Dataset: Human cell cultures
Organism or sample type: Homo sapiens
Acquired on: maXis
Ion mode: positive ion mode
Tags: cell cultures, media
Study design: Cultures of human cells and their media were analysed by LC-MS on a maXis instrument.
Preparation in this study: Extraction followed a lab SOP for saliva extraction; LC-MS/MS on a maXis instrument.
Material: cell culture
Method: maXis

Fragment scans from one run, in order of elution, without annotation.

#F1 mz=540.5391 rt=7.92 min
<peaks>
123.042 / 19%
225.113 / 16%
243.010 / 19%
285.021 / 16%
285.303 / 16%
311.293 / 36%
471.382 / 18%
524.299 / 18%
537.558 / 17%
540.534 / 100%
</peaks>

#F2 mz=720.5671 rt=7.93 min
<peaks>
163.073 / 7%
184.073 / 100%
185.085 / 6%
367.343 / 5%
369.357 / 8%
379.961 / 5%
577.524 / 12%
717.539 / 8%
717.597 / 11%
718.561 / 14%
</peaks>

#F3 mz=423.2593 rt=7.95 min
<peaks>
156.985 / 23%
170.996 / 20%
173.015 / 37%
187.028 / 24%
191.023 / 19%
197.071 / 26%
235.055 / 22%
359.220 / 28%
377.188 / 19%
395.232 / 100%
</peaks>

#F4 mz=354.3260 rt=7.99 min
<peaks>
139.074 / 18%
184.072 / 34%
253.318 / 14%
264.268 / 32%
298.175 / 15%
313.905 / 16%
314.283 / 15%
331.304 / 100%
332.304 / 30%
349.307 / 15%
</peaks>

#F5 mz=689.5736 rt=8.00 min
<peaks>
104.112 / 9%
184.074 / 100%
185.053 / 8%
185.079 / 14%
262.832 / 7%
345.695 / 7%
385.372 / 7%
687.516 / 9%
687.617 / 10%
689.578 / 34%
</peaks>

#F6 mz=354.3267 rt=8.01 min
<peaks>
83.090 / 30%
141.170 / 29%
184.078 / 100%
264.279 / 30%
303.789 / 34%
311.140 / 26%
331.312 / 38%
338.342 / 25%
339.150 / 24%
339.328 / 30%
</peaks>

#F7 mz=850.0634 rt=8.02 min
<peaks>
180.071 / 18%
184.077 / 100%
281.051 / 19%
339.963 / 20%
369.291 / 22%
635.943 / 21%
675.980 / 23%
807.999 / 62%
847.599 / 26%
850.060 / 21%
</peaks>

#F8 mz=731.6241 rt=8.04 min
<peaks>
184.042 / 2%
184.074 / 100%
185.078 / 13%
186.082 / 2%
264.268 / 2%
326.144 / 2%
510.673 / 2%
587.547 / 3%
589.543 / 2%
729.591 / 10%
</peaks>

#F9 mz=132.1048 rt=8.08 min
<peaks>
86.099 / 46%
91.969 / 8%
93.860 / 3%
132.106 / 100%
</peaks>

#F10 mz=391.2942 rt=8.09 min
<peaks>
113.134 / 35%
149.023 / 100%
154.998 / 15%
178.044 / 21%
209.057 / 15%
264.250 / 22%
301.074 / 15%
304.913 / 15%
319.176 / 18%
366.025 / 22%
</peaks>

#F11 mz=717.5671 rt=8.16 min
<peaks>
147.116 / 8%
152.151 / 8%
166.071 / 7%
179.114 / 11%
184.073 / 100%
185.077 / 15%
319.196 / 10%
367.701 / 8%
381.186 / 8%
717.560 / 25%
</peaks>

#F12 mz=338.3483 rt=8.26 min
<peaks>
96.093 / 59%
143.132 / 47%
153.127 / 48%
156.140 / 49%
167.142 / 49%
261.264 / 45%
321.314 / 49%
321.327 / 65%
322.326 / 100%
336.221 / 50%
</peaks>

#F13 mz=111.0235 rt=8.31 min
<peaks>
90.508 / 19%
99.013 / 23%
99.512 / 31%
100.018 / 18%
100.620 / 4%
101.373 / 7%
101.404 / 4%
108.520 / 100%
</peaks>

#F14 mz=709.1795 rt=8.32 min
<peaks>
184.073 / 100%
185.075 / 21%
186.072 / 18%
675.840 / 8%
705.593 / 25%
706.538 / 25%
706.604 / 17%
707.171 / 72%
707.541 / 8%
709.182 / 16%
</peaks>

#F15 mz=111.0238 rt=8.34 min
<peaks>
90.512 / 46%
99.513 / 100%
100.511 / 41%
105.411 / 50%
108.523 / 37%
109.016 / 29%
109.518 / 36%
</peaks>

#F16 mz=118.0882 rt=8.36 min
<peaks>
118.087 / 100%
118.578 / 4%
</peaks>

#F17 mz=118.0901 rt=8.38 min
<peaks>
117.073 / 23%
118.086 / 100%
118.123 / 22%
</peaks>

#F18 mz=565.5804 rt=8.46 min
<peaks>
280.940 / 55%
283.290 / 62%
292.242 / 71%
304.156 / 95%
310.313 / 100%
327.337 / 59%
423.273 / 57%
423.295 / 55%
506.342 / 58%
523.640 / 54%
</peaks>

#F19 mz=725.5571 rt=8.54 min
<peaks>
359.221 / 16%
364.263 / 19%
365.271 / 17%
369.347 / 24%
370.356 / 18%
542.487 / 41%
543.490 / 32%
586.536 / 17%
666.482 / 22%
725.553 / 100%
</peaks>

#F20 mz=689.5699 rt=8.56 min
<peaks>
166.071 / 10%
184.074 / 100%
243.214 / 10%
307.097 / 8%
319.224 / 21%
369.356 / 18%
369.387 / 8%
371.341 / 11%
381.211 / 8%
463.380 / 11%
</peaks>

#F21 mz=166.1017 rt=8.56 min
<peaks>
120.084 / 100%
125.091 / 75%
</peaks>

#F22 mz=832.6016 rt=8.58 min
<peaks>
146.981 / 27%
169.035 / 13%
184.072 / 100%
184.129 / 16%
256.142 / 13%
319.243 / 17%
368.149 / 15%
560.521 / 38%
828.552 / 14%
830.581 / 23%
</peaks>

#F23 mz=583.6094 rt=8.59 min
<peaks>
205.115 / 11%
281.297 / 35%
282.280 / 100%
283.285 / 13%
284.287 / 24%
299.308 / 53%
537.535 / 55%
538.541 / 41%
581.337 / 11%
581.391 / 11%
</peaks>

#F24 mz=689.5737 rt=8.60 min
<peaks>
184.073 / 100%
185.074 / 15%
319.234 / 10%
362.043 / 8%
363.306 / 11%
369.357 / 11%
388.776 / 10%
669.632 / 8%
687.565 / 33%
689.569 / 45%
</peaks>

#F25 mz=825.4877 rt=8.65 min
<peaks>
184.073 / 100%
264.269 / 39%
305.977 / 59%
311.262 / 18%
331.257 / 18%
571.418 / 18%
630.610 / 19%
646.469 / 18%
741.584 / 18%
809.569 / 19%
</peaks>

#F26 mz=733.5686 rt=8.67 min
<peaks>
184.074 / 100%
185.075 / 4%
365.314 / 4%
369.364 / 7%
587.554 / 4%
730.536 / 4%
730.603 / 8%
731.537 / 8%
731.602 / 15%
731.617 / 14%
</peaks>

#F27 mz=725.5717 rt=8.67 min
<peaks>
95.091 / 27%
184.070 / 53%
232.215 / 26%
344.135 / 23%
369.354 / 69%
370.370 / 34%
542.483 / 31%
666.474 / 25%
723.635 / 25%
725.567 / 100%
</peaks>

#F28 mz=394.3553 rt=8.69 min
<peaks>
135.120 / 90%
251.074 / 79%
279.159 / 79%
323.254 / 62%
355.809 / 79%
392.115 / 100%
</peaks>

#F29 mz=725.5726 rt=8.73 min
<peaks>
184.070 / 34%
233.228 / 24%
359.215 / 100%
360.220 / 31%
369.346 / 44%
508.933 / 22%
542.490 / 24%
666.479 / 50%
667.507 / 24%
723.517 / 24%
</peaks>

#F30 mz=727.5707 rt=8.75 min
<peaks>
184.074 / 39%
297.127 / 14%
359.211 / 38%
360.219 / 16%
369.350 / 23%
542.496 / 21%
543.479 / 14%
666.485 / 31%
725.555 / 32%
727.573 / 100%
</peaks>

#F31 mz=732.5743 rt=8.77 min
<peaks>
149.030 / 7%
184.073 / 100%
185.080 / 8%
199.111 / 7%
291.193 / 9%
359.224 / 7%
369.348 / 10%
409.300 / 8%
729.568 / 24%
730.573 / 7%
</peaks>

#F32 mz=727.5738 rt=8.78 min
<peaks>
125.068 / 12%
146.979 / 13%
184.074 / 60%
359.220 / 42%
369.357 / 14%
542.475 / 16%
724.589 / 17%
725.532 / 25%
725.573 / 24%
727.568 / 100%
</peaks>

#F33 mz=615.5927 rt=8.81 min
<peaks>
245.115 / 56%
267.096 / 57%
271.179 / 47%
285.809 / 48%
290.128 / 45%
333.154 / 100%
371.366 / 59%
395.233 / 54%
613.292 / 50%
613.452 / 63%
</peaks>

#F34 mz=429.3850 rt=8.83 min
<peaks>
111.043 / 19%
123.084 / 26%
132.100 / 21%
151.016 / 22%
151.068 / 17%
165.093 / 100%
199.112 / 19%
205.127 / 37%
363.822 / 19%
427.230 / 30%
</peaks>

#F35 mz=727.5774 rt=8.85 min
<peaks>
184.073 / 47%
207.190 / 26%
245.226 / 25%
359.213 / 93%
369.352 / 27%
370.342 / 24%
542.489 / 28%
543.490 / 45%
587.519 / 28%
725.565 / 100%
</peaks>

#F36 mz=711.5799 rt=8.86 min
<peaks>
118.088 / 57%
137.135 / 58%
247.244 / 90%
341.204 / 100%
343.227 / 40%
344.236 / 46%
369.346 / 73%
370.345 / 46%
455.313 / 44%
488.479 / 42%
</peaks>

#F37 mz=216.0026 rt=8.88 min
<peaks>
98.166 / 15%
173.646 / 15%
173.987 / 100%
</peaks>

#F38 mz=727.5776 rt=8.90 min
<peaks>
126.082 / 16%
184.074 / 20%
349.799 / 14%
359.220 / 86%
369.354 / 25%
477.274 / 16%
542.492 / 14%
543.486 / 18%
725.559 / 26%
727.577 / 100%
</peaks>

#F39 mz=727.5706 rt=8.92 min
<peaks>
86.097 / 15%
184.072 / 38%
359.216 / 42%
370.349 / 11%
486.311 / 12%
542.492 / 13%
543.492 / 18%
583.446 / 14%
725.548 / 45%
727.566 / 100%
</peaks>

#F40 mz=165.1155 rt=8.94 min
<peaks>
124.094 / 42%
165.113 / 100%
</peaks>

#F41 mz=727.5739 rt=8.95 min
<peaks>
101.073 / 12%
173.984 / 11%
184.074 / 21%
359.225 / 30%
360.232 / 17%
363.154 / 11%
369.355 / 13%
526.353 / 12%
725.545 / 38%
727.564 / 100%
</peaks>

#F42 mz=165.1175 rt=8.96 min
<peaks>
123.084 / 32%
124.089 / 24%
165.114 / 100%
</peaks>

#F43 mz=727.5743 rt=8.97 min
<peaks>
184.075 / 16%
342.313 / 14%
359.221 / 68%
361.279 / 12%
369.344 / 11%
542.475 / 16%
542.504 / 27%
720.840 / 12%
725.550 / 65%
727.567 / 100%
</peaks>

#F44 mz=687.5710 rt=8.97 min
<peaks>
165.174 / 22%
184.077 / 100%
319.221 / 21%
320.229 / 38%
359.815 / 24%
369.350 / 84%
370.358 / 26%
384.961 / 19%
515.254 / 22%
685.558 / 28%
</peaks>

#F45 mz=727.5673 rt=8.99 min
<peaks>
135.114 / 15%
184.076 / 22%
217.203 / 15%
333.069 / 13%
359.219 / 35%
542.480 / 17%
666.469 / 23%
668.499 / 13%
725.559 / 34%
727.558 / 100%
</peaks>

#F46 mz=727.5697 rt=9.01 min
<peaks>
184.075 / 69%
357.200 / 67%
359.239 / 41%
369.351 / 63%
391.282 / 30%
542.476 / 52%
544.497 / 34%
666.473 / 36%
670.513 / 48%
725.565 / 100%
</peaks>

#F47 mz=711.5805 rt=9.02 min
<peaks>
243.212 / 26%
244.168 / 32%
338.328 / 24%
341.172 / 30%
343.220 / 52%
344.219 / 28%
345.245 / 30%
367.352 / 26%
497.335 / 24%
709.560 / 100%
</peaks>

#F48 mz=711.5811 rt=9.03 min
<peaks>
168.042 / 25%
301.227 / 46%
343.226 / 51%
344.238 / 64%
445.267 / 30%
497.372 / 26%
648.425 / 33%
652.470 / 32%
709.291 / 36%
709.554 / 100%
</peaks>

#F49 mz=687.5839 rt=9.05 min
<peaks>
175.148 / 19%
184.070 / 100%
280.261 / 17%
311.246 / 19%
319.223 / 35%
321.199 / 16%
369.352 / 60%
370.353 / 21%
625.414 / 16%
685.613 / 16%
</peaks>

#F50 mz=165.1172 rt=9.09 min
<peaks>
120.078 / 15%
124.089 / 28%
125.087 / 21%
165.114 / 100%
</peaks>

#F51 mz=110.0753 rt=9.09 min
<peaks>
89.507 / 61%
99.518 / 72%
110.076 / 100%
</peaks>

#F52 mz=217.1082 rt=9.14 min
<peaks>
87.977 / 100%
173.984 / 66%
215.132 / 42%
</peaks>

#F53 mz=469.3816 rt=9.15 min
<peaks>
176.061 / 29%
195.056 / 4%
265.109 / 30%
269.143 / 24%
302.879 / 13%
310.127 / 18%
341.902 / 23%
400.236 / 5%
409.211 / 4%
469.381 / 100%
</peaks>

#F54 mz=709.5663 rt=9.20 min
<peaks>
107.082 / 15%
185.075 / 22%
203.178 / 17%
217.061 / 16%
341.208 / 89%
342.215 / 20%
343.231 / 29%
369.350 / 17%
707.540 / 15%
709.557 / 100%
</peaks>

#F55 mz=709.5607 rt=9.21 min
<peaks>
233.024 / 37%
235.238 / 35%
259.242 / 42%
325.212 / 37%
341.211 / 61%
342.221 / 63%
343.229 / 50%
369.339 / 40%
707.538 / 55%
709.570 / 100%
</peaks>

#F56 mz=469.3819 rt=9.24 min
<peaks>
101.080 / 15%
154.092 / 22%
221.113 / 12%
235.129 / 13%
287.188 / 21%
313.276 / 15%
395.185 / 28%
444.931 / 12%
451.469 / 15%
469.376 / 100%
</peaks>

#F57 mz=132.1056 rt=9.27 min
<peaks>
86.093 / 37%
114.160 / 4%
132.103 / 100%
</peaks>

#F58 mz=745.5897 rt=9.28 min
<peaks>
101.068 / 23%
147.120 / 29%
184.078 / 46%
376.213 / 31%
377.231 / 100%
411.814 / 21%
557.778 / 23%
687.543 / 23%
698.835 / 22%
743.557 / 71%
</peaks>

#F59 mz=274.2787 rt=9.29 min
<peaks>
169.096 / 83%
217.101 / 72%
229.139 / 100%
230.153 / 78%
231.154 / 22%
233.096 / 99%
256.270 / 84%
</peaks>

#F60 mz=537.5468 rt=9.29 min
<peaks>
122.074 / 18%
216.920 / 15%
281.341 / 20%
282.283 / 100%
283.281 / 17%
284.121 / 23%
299.307 / 21%
311.154 / 29%
478.394 / 24%
497.375 / 16%
</peaks>

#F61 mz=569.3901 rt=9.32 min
<peaks>
118.049 / 24%
282.316 / 17%
310.297 / 22%
311.297 / 41%
401.905 / 16%
402.284 / 16%
455.266 / 16%
457.250 / 24%
567.854 / 22%
569.392 / 100%
</peaks>

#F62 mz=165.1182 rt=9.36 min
<peaks>
125.087 / 100%
</peaks>

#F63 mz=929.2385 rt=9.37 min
<peaks>
305.979 / 66%
326.961 / 41%
355.070 / 57%
372.107 / 100%
373.100 / 36%
445.122 / 45%
446.120 / 60%
662.549 / 39%
759.524 / 56%
927.687 / 40%
</peaks>

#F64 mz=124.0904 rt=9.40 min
<peaks>
123.092 / 13%
124.038 / 2%
124.088 / 100%
</peaks>

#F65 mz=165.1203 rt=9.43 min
<peaks>
124.089 / 55%
125.084 / 70%
137.071 / 75%
148.095 / 63%
149.074 / 100%
</peaks>

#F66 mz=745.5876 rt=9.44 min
<peaks>
110.110 / 47%
184.071 / 93%
225.122 / 42%
291.046 / 53%
375.214 / 50%
377.231 / 100%
378.246 / 61%
409.185 / 36%
687.576 / 51%
743.545 / 70%
</peaks>

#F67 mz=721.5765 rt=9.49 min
<peaks>
140.035 / 37%
203.174 / 33%
313.167 / 31%
327.094 / 39%
353.222 / 34%
357.213 / 42%
371.353 / 46%
719.340 / 31%
719.570 / 79%
721.575 / 100%
</peaks>

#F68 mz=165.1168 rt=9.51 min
<peaks>
120.082 / 100%
125.081 / 71%
147.099 / 65%
</peaks>

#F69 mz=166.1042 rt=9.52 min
<peaks>
81.040 / 100%
123.082 / 11%
</peaks>

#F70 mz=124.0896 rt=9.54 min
<peaks>
123.094 / 12%
123.970 / 2%
124.048 / 2%
124.088 / 100%
</peaks>

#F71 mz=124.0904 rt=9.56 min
<peaks>
107.062 / 1%
108.080 / 2%
124.087 / 100%
</peaks>

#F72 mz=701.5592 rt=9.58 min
<peaks>
184.076 / 100%
203.102 / 15%
213.050 / 14%
333.200 / 35%
334.211 / 26%
341.020 / 13%
355.061 / 14%
369.362 / 22%
633.176 / 17%
699.535 / 20%
</peaks>

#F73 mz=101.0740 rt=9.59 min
<peaks>
100.116 / 12%
100.953 / 7%
101.072 / 100%
</peaks>

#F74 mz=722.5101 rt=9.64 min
<peaks>
351.227 / 37%
369.352 / 35%
383.142 / 35%
495.269 / 41%
542.493 / 28%
551.323 / 56%
552.324 / 24%
607.383 / 34%
663.444 / 48%
685.425 / 100%
</peaks>

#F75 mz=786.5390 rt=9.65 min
<peaks>
124.086 / 100%
124.122 / 32%
127.085 / 35%
383.165 / 35%
646.838 / 31%
666.330 / 35%
725.568 / 36%
783.544 / 48%
783.638 / 30%
784.682 / 30%
</peaks>

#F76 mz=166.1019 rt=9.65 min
<peaks>
107.064 / 61%
120.022 / 100%
</peaks>

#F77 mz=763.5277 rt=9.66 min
<peaks>
100.987 / 10%
101.073 / 100%
207.072 / 18%
328.781 / 9%
553.426 / 12%
563.445 / 14%
623.486 / 12%
723.548 / 13%
759.541 / 9%
761.580 / 14%
</peaks>

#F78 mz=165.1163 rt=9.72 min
<peaks>
107.063 / 87%
115.115 / 17%
123.061 / 44%
124.091 / 100%
125.075 / 73%
149.083 / 53%
</peaks>

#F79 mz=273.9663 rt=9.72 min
<peaks>
109.101 / 53%
151.102 / 46%
152.963 / 49%
216.004 / 100%
238.000 / 57%
257.130 / 58%
272.184 / 70%
</peaks>

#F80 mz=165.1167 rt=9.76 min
<peaks>
125.109 / 100%
147.081 / 84%
147.094 / 84%
</peaks>

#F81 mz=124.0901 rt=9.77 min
<peaks>
83.060 / 2%
124.089 / 100%
</peaks>

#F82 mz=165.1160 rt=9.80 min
<peaks>
120.082 / 26%
121.088 / 21%
124.089 / 19%
125.086 / 30%
148.092 / 57%
165.119 / 100%
</peaks>

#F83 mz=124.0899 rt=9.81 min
<peaks>
84.084 / 3%
107.061 / 2%
124.089 / 100%
</peaks>

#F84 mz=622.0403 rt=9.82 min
<peaks>
170.976 / 11%
248.983 / 8%
264.269 / 29%
265.281 / 10%
295.906 / 11%
437.100 / 10%
477.979 / 14%
540.007 / 10%
604.608 / 15%
622.034 / 100%
</peaks>

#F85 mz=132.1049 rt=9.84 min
<peaks>
86.101 / 41%
110.018 / 3%
111.025 / 12%
132.105 / 100%
</peaks>

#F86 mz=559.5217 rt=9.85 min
<peaks>
179.143 / 78%
237.981 / 98%
278.841 / 66%
378.113 / 70%
414.882 / 73%
414.918 / 87%
431.251 / 100%
441.240 / 77%
459.371 / 68%
557.368 / 62%
</peaks>

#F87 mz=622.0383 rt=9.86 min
<peaks>
237.943 / 41%
248.924 / 39%
273.984 / 43%
335.184 / 40%
371.969 / 45%
413.954 / 37%
477.976 / 40%
604.602 / 100%
605.618 / 37%
619.391 / 41%
</peaks>

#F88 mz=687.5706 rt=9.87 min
<peaks>
91.058 / 13%
317.205 / 81%
318.216 / 30%
319.229 / 44%
321.248 / 20%
369.351 / 14%
445.104 / 12%
685.436 / 19%
685.560 / 100%
687.565 / 76%
</peaks>

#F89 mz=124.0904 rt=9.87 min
<peaks>
83.061 / 3%
84.057 / 2%
124.088 / 100%
</peaks>

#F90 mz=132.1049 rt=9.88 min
<peaks>
86.099 / 33%
86.333 / 2%
108.522 / 19%
110.373 / 6%
132.103 / 100%
</peaks>

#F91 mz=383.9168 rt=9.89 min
<peaks>
82.949 / 15%
90.979 / 31%
183.072 / 34%
205.015 / 35%
210.087 / 21%
216.000 / 100%
227.958 / 16%
253.965 / 21%
285.140 / 18%
337.174 / 13%
</peaks>

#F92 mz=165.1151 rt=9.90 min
<peaks>
124.084 / 15%
136.096 / 23%
165.111 / 100%
</peaks>

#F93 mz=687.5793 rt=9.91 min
<peaks>
281.174 / 12%
291.094 / 9%
293.055 / 12%
311.134 / 10%
317.213 / 41%
319.217 / 13%
563.271 / 11%
642.857 / 10%
685.423 / 15%
685.550 / 100%
</peaks>

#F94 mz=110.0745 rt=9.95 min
<peaks>
109.078 / 16%
110.072 / 100%
110.146 / 2%
</peaks>

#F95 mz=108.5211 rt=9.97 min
<peaks>
78.999 / 12%
87.009 / 15%
89.003 / 21%
91.011 / 10%
92.950 / 6%
97.009 / 2%
98.015 / 100%
100.016 / 60%
100.037 / 15%
106.019 / 12%
</peaks>

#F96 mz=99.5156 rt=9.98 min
<peaks>
83.944 / 16%
88.008 / 74%
88.025 / 50%
92.946 / 25%
97.011 / 100%
</peaks>

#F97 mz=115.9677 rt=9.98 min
<peaks>
98.952 / 10%
115.964 / 100%
</peaks>

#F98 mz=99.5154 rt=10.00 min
<peaks>
87.005 / 100%
87.106 / 14%
88.026 / 96%
90.946 / 31%
96.008 / 34%
97.012 / 34%
97.030 / 28%
98.009 / 41%
</peaks>
